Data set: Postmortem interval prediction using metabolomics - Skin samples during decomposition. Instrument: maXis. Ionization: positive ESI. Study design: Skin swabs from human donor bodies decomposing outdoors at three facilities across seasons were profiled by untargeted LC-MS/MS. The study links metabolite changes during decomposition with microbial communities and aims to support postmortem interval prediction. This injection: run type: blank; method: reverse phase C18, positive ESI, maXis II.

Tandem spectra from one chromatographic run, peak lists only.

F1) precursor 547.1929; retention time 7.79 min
m_z <- c(337.1068, 338.1115, 233.0805, 338.0828, 420.2600, 191.1431, 337.0116, 336.9430, 135.0533, 365.1338, 419.2217, 338.0309, 214.1502, 415.0563)
ab <- c(100, 15, 15, 7, 3, 3, 3, 3, 2, 2, 2, 2, 2, 2)

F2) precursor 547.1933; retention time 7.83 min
m_z <- c(337.1047, 338.1121, 233.0747, 234.0808, 233.0114, 545.3727, 339.1174, 336.9970, 231.0506, 467.9585, 232.0977, 285.0333, 243.0811, 144.9779)
ab <- c(100, 32, 23, 5, 4, 4, 4, 4, 4, 4, 3, 3, 3, 3)

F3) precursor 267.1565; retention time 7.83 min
m_z <- c(267.1526, 155.1027, 225.0095, 151.1380, 192.1017, 265.1501, 100.8955, 134.8891, 246.7887)
ab <- c(100, 15, 15, 11, 11, 11, 7, 5, 4)

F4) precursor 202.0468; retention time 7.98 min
m_z <- c(159.0446, 142.1210, 78.0834)
ab <- c(100, 62, 28)

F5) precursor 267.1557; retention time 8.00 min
m_z <- c(231.0980, 95.0768, 191.1884, 105.0340, 141.1685, 223.2139, 259.7689)
ab <- c(100, 78, 66, 64, 58, 34, 25)

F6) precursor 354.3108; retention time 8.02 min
m_z <- c(331.2888, 95.0171, 233.0776, 315.2888, 99.0978, 313.2964, 332.2891, 217.0848, 97.0961, 313.2683, 256.1271, 227.1637, 349.1931, 184.0457)
ab <- c(100, 64, 53, 50, 49, 45, 39, 35, 34, 33, 33, 32, 30, 29)

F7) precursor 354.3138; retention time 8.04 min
m_z <- c(331.3072, 354.3094, 313.2868, 167.1091, 217.0728, 216.9211, 264.2862, 95.0127, 121.0698, 313.2611, 332.3088, 230.1262, 349.3219, 333.2839)
ab <- c(100, 97, 40, 32, 30, 26, 25, 23, 20, 20, 20, 19, 19, 19)

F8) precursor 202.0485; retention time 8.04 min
m_z <- c(202.0450, 117.0881, 156.0943)
ab <- c(100, 23, 15)

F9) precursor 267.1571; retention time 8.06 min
m_z <- c(267.1552, 249.1745, 223.2004, 250.1469, 249.1236, 107.0763, 265.1398)
ab <- c(100, 10, 8, 6, 6, 6, 6)

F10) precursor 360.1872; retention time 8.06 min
m_z <- c(163.0727, 163.0537, 105.0350, 213.1036, 168.9621, 165.9342)
ab <- c(100, 64, 59, 16, 15, 4)

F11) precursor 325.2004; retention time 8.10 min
m_z <- c(325.2015, 123.1202, 95.0914, 111.1173, 139.0965, 213.1768, 323.1926, 266.2614, 285.3000, 241.2071, 309.2801, 265.2619, 207.1160, 195.8749)
ab <- c(100, 21, 17, 16, 15, 15, 13, 13, 13, 12, 12, 11, 10, 6)

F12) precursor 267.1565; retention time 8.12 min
m_z <- c(109.1041, 244.9637, 153.1718, 155.1048, 220.9034, 250.1462, 244.2429)
ab <- c(100, 88, 75, 75, 75, 70, 30)

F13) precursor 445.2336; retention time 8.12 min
m_z <- c(233.0699, 445.2285, 443.3219, 443.3569, 315.0997, 389.1549, 177.0172, 249.2601, 196.1814, 259.0428, 316.0651, 331.2469, 235.0538, 315.1839)
ab <- c(100, 63, 47, 27, 25, 16, 16, 16, 14, 14, 14, 14, 13, 13)

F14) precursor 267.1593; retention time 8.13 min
m_z <- c(249.1424, 248.2396, 251.1777, 153.1287, 249.1831, 265.2888)
ab <- c(100, 83, 62, 47, 38, 26)

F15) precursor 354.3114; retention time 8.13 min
m_z <- c(331.2997, 354.3167, 332.3030, 181.0857, 131.0876, 265.1190, 97.0987, 124.0896, 222.0631, 76.9874, 227.0690, 332.2652, 352.1816, 233.0694)
ab <- c(100, 46, 25, 23, 22, 21, 21, 19, 18, 17, 17, 14, 14, 13)

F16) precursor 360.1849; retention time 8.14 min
m_z <- c(163.0744, 203.0608, 131.9743, 303.1071, 243.8367, 163.0286, 164.0809, 343.2455, 245.0774, 164.0428)
ab <- c(100, 25, 19, 17, 15, 14, 11, 9, 5, 3)

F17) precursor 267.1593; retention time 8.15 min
m_z <- c(229.0837, 251.1820, 139.0952, 251.1638, 249.1111, 265.2503, 265.0072)
ab <- c(100, 74, 59, 54, 52, 51, 32)

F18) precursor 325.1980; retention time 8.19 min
m_z <- c(325.1942, 285.2585, 267.2671, 256.2603, 285.2981, 268.2641, 279.2190, 303.2849, 291.2007, 265.1029, 284.2716, 323.1898)
ab <- c(100, 44, 33, 21, 18, 17, 17, 16, 15, 13, 12, 11)

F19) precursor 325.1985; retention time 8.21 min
m_z <- c(325.2031, 95.0408, 286.2989, 165.1628, 195.1387, 279.2237, 303.2944, 151.1425, 269.1314, 310.2988, 199.1700, 249.1535, 323.3047, 221.9205)
ab <- c(100, 29, 29, 28, 28, 27, 26, 23, 19, 19, 18, 17, 15, 14)

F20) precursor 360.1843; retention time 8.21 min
m_z <- c(163.0755, 165.0604, 164.0682, 105.0329, 243.1294, 267.2703, 95.0895, 358.3679, 105.0200, 342.2170, 190.9055, 233.0586, 141.0116, 233.0794)
ab <- c(100, 24, 21, 20, 17, 17, 15, 15, 14, 13, 12, 11, 10, 9)

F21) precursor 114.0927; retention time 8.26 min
m_z <- c(114.0934, 113.0704, 113.0037)
ab <- c(100, 12, 11)

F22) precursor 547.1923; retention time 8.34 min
m_z <- c(337.1048, 233.0817, 338.1100, 337.0507, 338.0717, 318.1968, 339.1142, 504.4057, 463.3389, 234.0699, 531.3906, 547.1908, 307.1874, 420.2599)
ab <- c(100, 18, 16, 12, 8, 5, 5, 4, 4, 4, 3, 3, 3, 3)

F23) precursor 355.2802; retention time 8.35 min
m_z <- c(355.2778, 353.3539, 213.1443, 312.3434, 184.1522, 217.0775, 331.2826, 216.9291, 331.3033, 312.3142, 332.2118, 353.2408, 240.0554, 242.8537)
ab <- c(100, 16, 14, 13, 11, 11, 10, 9, 9, 8, 8, 7, 7, 4)

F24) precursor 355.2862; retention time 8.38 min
m_z <- c(355.2813, 139.1513, 353.0527, 353.2837, 353.2127, 141.0989, 337.2719, 339.2227, 179.0627, 233.0174, 333.9738, 239.2059, 303.0039, 353.3658)
ab <- c(100, 15, 12, 12, 11, 10, 10, 10, 10, 9, 9, 8, 7, 5)

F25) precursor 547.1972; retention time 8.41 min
m_z <- c(337.1048, 338.1076, 233.0788, 338.0631, 90.9804, 339.0843, 466.8929, 317.1998, 177.1246, 336.9464, 294.1691, 381.2141, 207.9780, 237.0310)
ab <- c(100, 21, 15, 4, 4, 4, 3, 3, 3, 3, 3, 3, 2, 2)

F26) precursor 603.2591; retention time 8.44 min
m_z <- c(365.1363, 366.1383, 261.1015, 337.0743, 262.0919, 522.3065, 95.0887, 183.1307, 189.0606, 279.3093, 291.1397, 321.2892, 323.1850, 119.0836)
ab <- c(100, 34, 24, 19, 10, 9, 9, 9, 9, 8, 8, 8, 8, 8)

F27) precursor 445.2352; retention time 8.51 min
m_z <- c(445.2398, 233.0768, 259.0399, 128.1069, 100.9813, 316.1078, 365.1456, 443.1733, 443.3309, 156.1159, 443.2415, 391.2331, 234.0800, 202.9680)
ab <- c(100, 66, 20, 15, 14, 14, 14, 13, 13, 13, 12, 11, 11, 9)

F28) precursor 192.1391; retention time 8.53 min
m_z <- c(192.1365, 190.8998, 191.1277)
ab <- c(100, 18, 18)

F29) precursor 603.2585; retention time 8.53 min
m_z <- c(365.1329, 366.1328, 261.1179, 261.0847, 189.0112, 601.4693, 337.0985, 365.0234, 128.1037, 367.1454, 323.2922, 527.4456, 335.3041, 235.2384)
ab <- c(100, 35, 20, 16, 12, 11, 10, 10, 9, 9, 9, 8, 8, 8)

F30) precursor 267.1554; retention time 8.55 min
m_z <- c(265.1393, 205.2035, 251.1912, 249.0227, 193.0882, 233.0706, 249.1430, 233.0294)
ab <- c(100, 86, 86, 74, 70, 63, 60, 35)

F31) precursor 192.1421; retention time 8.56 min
m_z <- c(122.0941, 115.1184, 105.0713, 122.0734)
ab <- c(100, 93, 81, 54)

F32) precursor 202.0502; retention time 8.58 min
m_z <- c(202.0505, 87.0348, 185.1155, 177.9592, 155.9819, 156.9769, 184.1467)
ab <- c(100, 11, 11, 8, 8, 6, 3)

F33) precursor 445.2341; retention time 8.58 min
m_z <- c(445.2299, 233.0767, 277.0235, 273.1358, 189.1162, 315.0888, 215.0694, 223.0957, 443.3160, 443.3440, 187.1008, 425.3030, 426.3136, 338.1110)
ab <- c(100, 48, 15, 14, 14, 13, 12, 12, 11, 11, 10, 10, 10, 10)

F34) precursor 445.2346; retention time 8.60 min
m_z <- c(445.2352, 233.0759, 389.1659, 443.3118, 235.0722, 163.0803, 262.1086, 315.0965, 318.0090, 315.0236, 179.0622, 285.2418, 343.1609, 315.0586)
ab <- c(100, 21, 21, 14, 10, 10, 10, 10, 9, 8, 8, 7, 7, 7)

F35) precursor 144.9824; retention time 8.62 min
m_z <- c(121.9640, 144.9811, 103.9355, 121.9336, 122.9746, 100.0795)
ab <- c(100, 69, 12, 9, 9, 9)

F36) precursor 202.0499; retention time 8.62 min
m_z <- c(202.0496, 162.9044, 186.0552)
ab <- c(100, 11, 10)

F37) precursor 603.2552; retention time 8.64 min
m_z <- c(365.1349, 366.1426, 261.1061, 365.0804, 337.0947, 601.4307, 289.1365, 394.3417, 379.2907, 211.1592, 450.3184, 108.0892, 203.0188, 249.2532)
ab <- c(100, 33, 26, 10, 10, 9, 8, 7, 7, 7, 7, 6, 6, 6)

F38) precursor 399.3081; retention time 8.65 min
m_z <- c(399.3083, 161.1346, 261.0996, 293.0992, 337.0877, 381.4122, 243.1920, 382.3125, 275.0202, 296.2364, 190.9011, 301.2163, 337.1190, 204.8675)
ab <- c(100, 14, 13, 11, 8, 8, 8, 7, 7, 7, 6, 6, 5, 4)

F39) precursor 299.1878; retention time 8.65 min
m_z <- c(263.2385, 279.2278, 99.0380, 297.3028, 169.1228, 280.1833, 297.2013, 141.1379, 271.1288, 265.1456)
ab <- c(100, 93, 90, 90, 77, 77, 65, 52, 44, 37)

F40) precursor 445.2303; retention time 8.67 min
m_z <- c(445.2336, 389.1639, 443.3338, 180.0508, 259.0373, 151.1111, 179.0716, 233.0900, 281.1250, 250.0351, 275.0485, 289.1719, 244.8450, 333.1077)
ab <- c(100, 20, 16, 14, 13, 11, 11, 10, 9, 8, 8, 8, 8, 8)

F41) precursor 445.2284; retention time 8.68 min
m_z <- c(445.2325, 443.3351, 389.1636, 233.0818, 259.0305, 277.0466, 333.1087, 233.0405, 343.1625, 179.0681, 213.1161, 334.0878, 231.0272, 234.0770)
ab <- c(100, 27, 21, 13, 12, 12, 12, 12, 12, 11, 11, 10, 10, 8)

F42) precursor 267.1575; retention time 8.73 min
m_z <- c(267.1543, 207.1330, 249.1599, 249.1237, 250.1429, 249.2206)
ab <- c(100, 13, 9, 6, 5, 3)

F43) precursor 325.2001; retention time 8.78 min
m_z <- c(325.1983, 309.1657, 158.9489, 323.2998, 308.2956, 323.1629, 175.9753, 304.1673, 310.8833)
ab <- c(100, 22, 11, 10, 7, 6, 4, 4, 4)

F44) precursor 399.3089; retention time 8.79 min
m_z <- c(399.3128, 261.1084, 355.0733, 255.1997, 277.9865, 273.1815, 266.0916, 327.1727, 379.3080, 163.0660, 397.3284, 397.2483, 337.0970, 299.1612)
ab <- c(100, 12, 11, 8, 7, 7, 7, 7, 6, 6, 6, 5, 5, 4)

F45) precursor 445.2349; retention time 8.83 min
m_z <- c(445.2300, 443.3459, 315.0871, 389.1572, 390.1726, 336.2197, 234.0580, 233.0914, 315.0439, 219.0985, 443.2792, 281.0353, 159.0994, 333.0376)
ab <- c(100, 41, 23, 18, 14, 14, 13, 12, 11, 11, 10, 10, 10, 10)

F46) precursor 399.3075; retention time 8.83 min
m_z <- c(399.3114, 134.1084, 337.1015, 261.0972, 243.0864, 190.9116, 338.3074, 397.3093, 337.0775, 366.1972, 285.8133, 397.2874)
ab <- c(100, 11, 11, 10, 10, 9, 7, 7, 7, 6, 6, 5)

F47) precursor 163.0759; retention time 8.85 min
m_z <- c(163.0789, 105.0357, 103.0568, 124.0164)
ab <- c(100, 27, 20, 4)

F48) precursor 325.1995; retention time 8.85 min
m_z <- c(325.1981, 323.1841, 309.1939, 323.3096, 205.1316, 227.1987, 279.9174)
ab <- c(100, 33, 19, 14, 13, 12, 10)

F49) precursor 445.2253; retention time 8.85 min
m_z <- c(233.0800, 443.3069, 389.1617, 443.2644, 443.3364, 390.1298, 443.1504, 287.0797, 343.1760, 241.2198, 261.1113, 131.1210, 229.0657, 202.9738)
ab <- c(100, 49, 39, 38, 34, 30, 29, 29, 28, 26, 26, 26, 25, 24)

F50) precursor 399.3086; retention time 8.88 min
m_z <- c(399.3117, 379.3186, 397.2029, 161.1392, 233.0693, 231.0864, 397.2645, 261.0807, 337.1027, 397.3188, 397.3022, 397.3539, 337.0779)
ab <- c(100, 10, 7, 6, 6, 6, 6, 6, 5, 5, 5, 5, 5)

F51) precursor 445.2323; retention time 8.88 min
m_z <- c(445.2386, 443.3323, 443.2996, 429.3297, 442.3313, 259.0309, 240.1206, 233.1105, 348.1880, 132.0975, 177.0342, 318.0045, 315.0702, 333.1099)
ab <- c(100, 38, 22, 19, 17, 16, 15, 14, 14, 13, 13, 12, 12, 11)

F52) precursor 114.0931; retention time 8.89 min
m_z <- c(114.0941)
ab <- c(100)

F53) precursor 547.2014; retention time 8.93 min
m_z <- c(337.0976, 233.0857, 338.1122, 247.1299, 146.1053, 261.0970, 267.0304, 265.2635, 284.2791, 335.1849, 365.1300, 241.1499, 277.2583, 282.3488)
ab <- c(100, 20, 19, 8, 6, 6, 6, 6, 6, 6, 6, 5, 5, 5)

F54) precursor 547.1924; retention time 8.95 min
m_z <- c(337.1056, 338.1052, 337.0558, 233.0758, 235.0921, 545.2656, 545.4185, 364.9941, 203.0650, 308.2152, 233.0460, 275.2605, 350.3028, 529.3947)
ab <- c(100, 32, 14, 12, 8, 6, 6, 5, 4, 4, 4, 4, 3, 3)

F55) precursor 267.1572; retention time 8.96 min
m_z <- c(109.0992, 179.1663, 208.1365, 251.1611)
ab <- c(100, 80, 74, 59)

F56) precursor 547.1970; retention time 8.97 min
m_z <- c(337.1054, 338.1109, 337.0693, 233.0775, 337.0054, 339.1101, 545.3634, 307.2451, 337.2743, 544.5659, 235.1194, 255.0661, 184.1807, 224.1184)
ab <- c(100, 24, 20, 17, 12, 12, 8, 8, 7, 5, 5, 5, 5, 5)

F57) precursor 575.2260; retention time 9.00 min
m_z <- c(365.1432, 337.1064, 261.1123, 366.1365, 338.1148, 262.1157, 259.0901, 337.0483, 237.1048, 213.1409, 233.0694, 324.2698, 364.8763, 293.2554)
ab <- c(100, 74, 48, 25, 19, 15, 12, 11, 9, 8, 7, 7, 7, 7)

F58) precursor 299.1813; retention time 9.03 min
m_z <- c(299.1798, 233.0872, 163.1093, 265.1369, 283.2722, 283.1939, 251.0379)
ab <- c(100, 15, 14, 10, 9, 8, 8)

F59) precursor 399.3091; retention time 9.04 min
m_z <- c(399.3104, 147.1195, 133.1018, 255.1342, 360.0488, 299.2513, 338.1184, 337.1338, 397.2881, 233.0787, 189.1648, 238.2181, 337.0866, 190.8880)
ab <- c(100, 18, 16, 14, 13, 12, 12, 11, 11, 11, 11, 9, 8, 6)

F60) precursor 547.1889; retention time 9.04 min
m_z <- c(337.1068, 233.0775, 338.1080, 233.0273, 95.0831, 337.0294, 338.0627, 339.1213, 235.1145, 310.1750, 365.0732, 234.0768, 305.1643, 262.1079)
ab <- c(100, 28, 25, 9, 8, 7, 7, 6, 6, 5, 5, 5, 5, 5)
